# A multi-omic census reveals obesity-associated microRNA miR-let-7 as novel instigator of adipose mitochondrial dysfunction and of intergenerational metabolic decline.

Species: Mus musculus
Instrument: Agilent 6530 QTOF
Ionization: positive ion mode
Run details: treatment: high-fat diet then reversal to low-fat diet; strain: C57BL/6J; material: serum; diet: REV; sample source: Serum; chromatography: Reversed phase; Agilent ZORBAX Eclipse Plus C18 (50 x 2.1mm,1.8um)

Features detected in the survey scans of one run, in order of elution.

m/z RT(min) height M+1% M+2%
103.039 4.15 1.5e3 - -
531.182 4.15 1.1e3 - -
223.987 4.15 1.0e3 25 -
154.969 4.15 8.3e2 - -
279.143 4.15 8.2e2 - -
357.094 4.16 1.4e3 - -
168.054 4.16 9.8e2 - -
102.013 4.16 2.7e3 - -
408.221 4.16 2.1e3 - -
90.507 4.16 1.1e3 - -
116.976 4.16 1.1e3 - -
263.138 4.16 1.0e3 - -
251.149 4.16 7.6e2 - -
90.008 4.16 7.3e2 - -
88.509 4.16 6.9e2 - -
559.691 4.17 3.0e3 - -
698.863 4.17 3.0e3 44 -
267.143 4.17 2.7e3 - -
466.078 4.17 2.3e3 125 -
698.616 4.17 2.2e3 116 -
217.104 4.17 8.4e2 - -
68.994 4.17 7.7e2 - -
559.093 4.17 3.4e3 13 -
466.243 4.17 3.1e3 59 -
412.220 4.17 1.6e3 36 -
931.150 4.17 1.2e3 130 -
460.238 4.17 9.3e2 - -
465.196 4.17 6.8e2 - -
178.122 4.18 1.1e3 - -
154.966 4.18 8.4e2 - -
156.040 4.18 8.2e2 - -
151.034 4.18 8.0e2 - -
184.984 4.18 7.0e2 - -
434.198 4.18 2.9e3 - -
226.165 4.18 2.7e3 - -
158.084 4.18 2.5e3 - -
127.039 4.18 1.6e3 - -
122.964 4.18 1.4e3 - -
559.894 4.18 1.2e3 - -
145.046 4.18 1.1e3 - -
244.149 4.18 9.8e2 - -
84.961 4.18 8.1e2 - -
245.185 4.18 7.9e2 - -
583.210 4.19 4.1e3 21 -
577.202 4.19 3.6e3 24 -
225.109 4.19 1.4e3 - -
136.053 4.19 1.3e3 - -
599.184 4.19 1.1e3 - -
113.062 4.20 1.3e3 - -
166.088 4.20 1.1e3 - -
120.078 4.20 9.2e2 - -
83.051 4.20 7.9e2 - -
276.127 4.20 2.4e3 - -
140.069 4.20 2.4e3 - -
225.112 4.20 1.4e3 - -
60.045 4.20 9.9e2 - -
274.110 4.21 3.8e3 - -
121.140 4.21 3.6e3 - -
275.116 4.21 1.5e3 - -
310.979 4.21 1.3e3 - -
333.116 4.21 1.3e3 - -
276.125 4.21 2.3e3 - -
249.157 4.21 1.2e3 - -
195.995 4.21 8.3e2 - -
154.969 4.21 7.5e2 - -
109.075 4.21 7.2e2 - -
179.991 4.22 1.7e3 - -
133.090 4.22 1.0e3 - -
473.274 4.22 8.6e2 - -
89.061 4.22 8.5e2 - -
150.056 4.22 6.8e2 - -
139.964 4.22 6.8e2 - -
201.123 4.22 2.5e3 - -
61.008 4.22 2.0e3 - -
944.553 4.22 6.7e2 - -
575.208 4.23 3.4e3 - -
340.184 4.23 3.0e3 - -
284.113 4.23 3.0e3 - -
972.438 4.23 2.0e3 - -
903.409 4.23 2.0e3 - -
553.233 4.23 1.4e3 - -
223.117 4.23 1.3e3 - -
912.884 4.23 1.2e3 120 -
903.894 4.23 8.8e2 - -
437.211 4.23 7.0e2 - -
555.571 4.23 2.6e3 21 -
245.101 4.23 2.3e3 - -
420.426 4.23 1.7e3 53 -
240.144 4.23 1.4e3 - -
263.142 4.23 9.8e2 - -
847.828 4.24 3.9e3 74 -
839.838 4.24 3.2e3 85 -
560.230 4.24 2.9e3 67 -
662.307 4.24 2.6e3 42 -
424.420 4.24 2.5e3 - -
424.673 4.24 1.9e3 - -
417.178 4.24 1.6e3 - -
842.853 4.24 1.4e3 80 -
416.927 4.24 1.3e3 - -
421.171 4.24 7.2e2 - -
848.326 4.25 2.6e3 66 -
879.441 4.25 2.6e3 57 -
554.907 4.25 1.2e3 - -
810.900 4.25 1.2e3 - -
565.223 4.25 8.4e2 - -
748.652 4.25 3.0e3 - -
997.533 4.25 2.2e3 - -
621.235 4.25 2.1e3 31 -
718.325 4.25 1.9e3 - -
192.104 4.25 1.9e3 - -
440.226 4.25 1.6e3 40 -
825.253 4.25 1.4e3 - -
812.778 4.25 1.2e3 - -
549.176 4.25 1.0e3 - -
514.227 4.25 1.0e3 - -
599.122 4.26 1.8e3 - -
302.207 4.26 1.1e3 - -
486.581 4.26 1.1e3 71 -
998.203 4.26 9.8e2 - -
740.866 4.26 8.5e2 - -
790.271 4.26 7.1e2 - -
263.075 4.26 6.7e2 - -
748.399 4.26 2.7e3 73 -
598.722 4.26 1.4e3 - -
997.861 4.26 1.3e3 - -
381.139 4.26 1.0e3 - -
835.724 4.26 6.9e2 - -
656.320 4.27 1.3e3 - -
569.288 4.27 1.3e3 - -
320.183 4.27 9.7e2 - -
762.293 4.27 7.1e2 88 -
76.039 4.27 1.5e3 - -
262.166 4.27 1.4e3 - -
347.132 4.28 3.2e3 21 -
342.180 4.28 3.1e3 - -
284.148 4.28 1.6e3 - -
312.162 4.28 1.6e3 - -
311.170 4.28 1.2e3 - -
685.857 4.28 1.1e3 82 -
597.789 4.28 1.0e3 - -
781.332 4.28 9.4e2 - -
401.241 4.28 8.5e2 - -
736.279 4.28 7.2e2 - -
295.135 4.28 1.4e3 - -
504.246 4.28 9.3e2 - -
410.105 4.28 8.6e2 - -
318.195 4.28 7.5e2 - -
838.444 4.29 4.0e3 56 -
619.235 4.29 2.2e3 - -
245.185 4.29 9.3e2 - -
614.278 4.29 7.1e2 - -
144.080 4.29 3.3e3 - -
114.089 4.29 2.2e3 - -
800.421 4.29 1.0e3 - -
442.214 4.29 8.4e2 - -
195.993 4.29 7.0e2 - -
594.822 4.30 4.2e3 114 -
102.127 4.30 1.1e3 - -
305.160 4.30 7.6e2 - -
158.964 4.31 1.9e3 - -
373.239 4.31 1.4e3 - -
273.085 4.31 1.2e3 - -
671.259 4.31 8.4e2 - -
89.059 4.31 7.3e2 - -
665.256 4.31 1.4e3 - -
431.207 4.31 1.1e3 - -
133.086 4.31 8.6e2 - -
223.991 4.31 8.2e2 - -
257.100 4.32 9.7e2 - -
130.046 4.32 8.0e2 - -
341.178 4.32 7.1e2 - -
669.023 4.32 3.1e3 - -
151.034 4.32 7.4e2 - -
802.429 4.33 2.3e3 - -
802.825 4.33 2.2e3 - -
219.042 4.33 1.4e3 - -
802.229 4.33 1.2e3 - -
201.109 4.33 8.1e2 - -
172.957 4.33 7.6e2 - -
149.987 4.33 7.4e2 - -
668.856 4.33 2.2e3 69 -
453.233 4.33 1.9e3 - -
1002.785 4.33 1.3e3 79 -
668.685 4.33 1.2e3 - -
887.976 4.33 7.2e2 79 -
1002.526 4.33 7.1e2 182 -
146.979 4.33 6.7e2 - -
802.628 4.34 2.5e3 - -
803.022 4.34 1.5e3 - -
110.012 4.34 9.4e2 - -
349.178 4.34 8.0e2 - -
90.008 4.34 8.0e2 - -
103.040 4.34 1.0e3 - -
195.995 4.34 7.3e2 - -
808.930 4.34 6.9e2 - -
765.376 4.35 2.1e3 52 -
179.991 4.35 1.6e3 - -
261.098 4.36 3.5e3 - -
276.064 4.36 3.3e3 - -
245.187 4.36 3.0e3 - -
102.013 4.36 2.5e3 - -
192.102 4.36 1.4e3 - -
223.987 4.36 8.9e2 - -
125.987 4.36 3.0e3 - -
401.273 4.36 2.5e3 - -
158.962 4.36 2.2e3 - -
210.170 4.36 1.6e3 - -
218.175 4.36 1.6e3 - -
97.969 4.36 1.4e3 - -
217.104 4.36 1.4e3 - -
159.968 4.36 8.3e2 - -
377.176 4.37 4.1e3 20 -
358.148 4.37 2.6e3 - -
125.061 4.37 1.2e3 - -
348.156 4.37 1.2e3 - -
744.142 4.37 8.3e2 - -
373.149 4.37 6.8e2 - -
207.067 4.37 1.7e3 - -
195.992 4.37 8.9e2 - -
744.397 4.37 8.5e2 - -
431.219 4.37 7.9e2 - -
391.157 4.38 2.4e3 - -
581.530 4.38 1.5e3 - -
581.283 4.38 1.4e3 - -
423.750 4.38 8.4e2 - -
453.209 4.38 3.5e3 - -
289.129 4.38 2.8e3 - -
226.142 4.38 2.3e3 - -
188.068 4.38 1.8e3 - -
278.143 4.38 1.7e3 - -
567.116 4.38 1.5e3 - -
225.075 4.38 1.3e3 - -
76.041 4.38 1.2e3 - -
419.315 4.38 8.1e2 - -
774.702 4.38 7.1e2 163 -
284.171 4.39 3.4e3 - -
770.509 4.39 8.0e2 - -
103.956 4.39 7.2e2 - -
257.100 4.39 1.6e3 - -
377.160 4.39 1.5e3 - -
421.165 4.39 1.1e3 - -
100.158 4.39 9.7e2 - -
257.982 4.39 7.8e2 - -
105.035 4.40 1.9e3 - -
61.008 4.40 1.7e3 - -
114.127 4.40 3.4e3 - -
732.376 4.40 2.7e3 - -
715.349 4.40 1.4e3 - -
306.137 4.40 1.2e3 - -
77.039 4.40 1.2e3 - -
303.108 4.40 9.1e2 - -
156.045 4.40 8.0e2 - -
737.336 4.41 2.2e3 34 -
380.664 4.41 1.2e3 - -
362.238 4.41 8.7e2 - -
821.881 4.41 8.6e2 - -
223.093 4.41 7.1e2 - -
813.896 4.42 2.4e3 88 -
144.983 4.42 1.6e3 - -
334.222 4.42 1.0e3 - -
554.248 4.42 7.3e2 - -
829.864 4.42 7.1e2 - -
253.121 4.42 2.1e3 - -
175.034 4.42 1.8e3 - -
213.111 4.42 1.2e3 - -
626.301 4.42 1.0e3 - -
84.960 4.42 7.7e2 - -
481.724 4.42 7.2e2 - -
784.068 4.42 7.1e2 89 -
429.232 4.43 3.1e3 - -
467.191 4.43 3.0e3 - -
213.108 4.43 1.2e3 - -
263.174 4.43 1.0e3 - -
226.017 4.43 9.0e2 - -
114.067 4.43 3.1e3 - -
512.578 4.43 1.4e3 77 -
231.103 4.43 1.3e3 - -
175.131 4.43 9.6e2 - -
238.110 4.43 9.1e2 - -
319.173 4.44 3.5e3 - -
167.032 4.44 2.6e3 - -
297.189 4.44 1.4e3 - -
261.981 4.44 9.4e2 - -
149.116 4.44 7.5e2 - -
320.183 4.44 7.0e2 - -
459.280 4.44 2.2e3 - -
723.365 4.44 1.7e3 101 -
670.388 4.44 1.3e3 - -
226.143 4.44 9.2e2 - -
497.229 4.45 1.4e3 - -
309.136 4.45 8.3e2 - -
178.122 4.45 1.3e3 - -
776.403 4.45 1.1e3 39 -
268.114 4.45 8.5e2 - -
103.958 4.45 8.1e2 - -
374.228 4.45 7.5e2 - -
430.229 4.46 2.3e3 - -
231.100 4.46 1.8e3 - -
435.183 4.46 1.6e3 - -
277.098 4.46 1.1e3 - -
102.128 4.46 1.0e3 - -
516.302 4.46 1.0e3 - -
149.986 4.46 6.8e2 - -
210.170 4.47 3.6e3 19 -
109.077 4.47 8.7e2 - -
302.199 4.47 8.4e2 - -
332.208 4.47 8.4e2 - -
151.035 4.47 7.5e2 - -
159.004 4.47 7.2e2 - -
117.091 4.47 2.4e3 - -
59.051 4.47 2.0e3 - -
263.082 4.47 6.7e2 - -
167.016 4.48 1.1e3 - -
883.941 4.48 1.6e3 - -
517.225 4.48 1.2e3 - -
204.123 4.48 9.9e2 - -
309.129 4.48 8.6e2 - -
169.083 4.48 8.3e2 - -
694.137 4.48 6.7e2 - -
140.068 4.49 2.9e3 - -
757.245 4.49 2.8e3 - -
883.784 4.49 2.8e3 - -
757.670 4.49 2.5e3 - -
275.109 4.49 1.4e3 - -
511.216 4.49 1.4e3 - -
333.154 4.49 1.2e3 - -
223.154 4.49 9.0e2 - -
756.953 4.49 8.4e2 - -
883.113 4.49 3.3e3 125 -
757.385 4.49 3.1e3 - -
757.526 4.49 2.8e3 - -
757.098 4.49 1.9e3 - -
328.197 4.49 1.8e3 - -
884.109 4.49 1.5e3 - -
115.077 4.49 1.4e3 - -
757.947 4.49 9.4e2 - -
121.139 4.50 3.8e3 - -
413.196 4.50 3.3e3 42 -
171.098 4.50 1.2e3 - -
503.303 4.50 8.3e2 - -
136.050 4.50 1.4e3 - -
599.338 4.50 1.4e3 44 -
1044.425 4.50 1.2e3 71 -
522.719 4.50 1.2e3 - -
116.975 4.50 1.1e3 - -
359.131 4.50 8.6e2 - -
460.274 4.51 3.5e3 - -
81.521 4.52 2.4e3 - -
254.137 4.52 2.1e3 - -
301.129 4.52 1.5e3 - -
167.012 4.52 1.0e3 - -
461.272 4.52 1.0e3 - -
232.155 4.52 1.1e3 - -
100.157 4.52 7.5e2 - -
358.242 4.53 3.5e3 - -
84.961 4.53 1.1e3 - -
350.209 4.53 9.8e2 - -
145.048 4.53 9.8e2 - -
432.731 4.53 2.8e3 - -
435.212 4.53 2.5e3 - -
474.257 4.53 1.6e3 - -
303.100 4.53 1.2e3 - -
479.212 4.53 8.6e2 - -
931.969 4.53 8.0e2 - -
199.094 4.53 7.2e2 - -
435.208 4.54 2.0e3 - -
154.967 4.54 9.1e2 - -
926.962 4.54 7.6e2 - -
172.957 4.54 9.7e2 - -
434.194 4.54 9.0e2 - -
444.244 4.55 3.7e3 - -
584.274 4.55 3.5e3 56 -
449.200 4.55 1.7e3 - -
296.167 4.55 1.3e3 - -
232.097 4.55 1.2e3 - -
169.122 4.55 1.1e3 - -
412.207 4.55 9.6e2 - -
782.211 4.55 7.2e2 - -
569.315 4.55 3.7e3 - -
982.482 4.55 1.5e3 172 -
983.477 4.55 1.4e3 - -
470.803 4.55 1.2e3 - -
937.431 4.55 7.6e2 - -
151.035 4.55 6.9e2 - -
976.995 4.56 3.7e3 - -
781.531 4.56 9.7e2 126 -
782.389 4.56 7.5e2 - -
977.992 4.56 3.7e3 - -
646.872 4.56 2.2e3 - -
982.744 4.56 2.2e3 112 -
990.470 4.56 8.4e2 - -
475.323 4.56 8.3e2 - -
781.700 4.56 7.9e2 - -
988.234 4.56 7.2e2 94 -
754.194 4.57 3.8e3 - -
224.040 4.57 2.8e3 - -
780.891 4.57 2.1e3 98 -
504.299 4.57 1.5e3 35 -
457.225 4.57 9.4e2 - -
188.129 4.58 3.5e3 - -
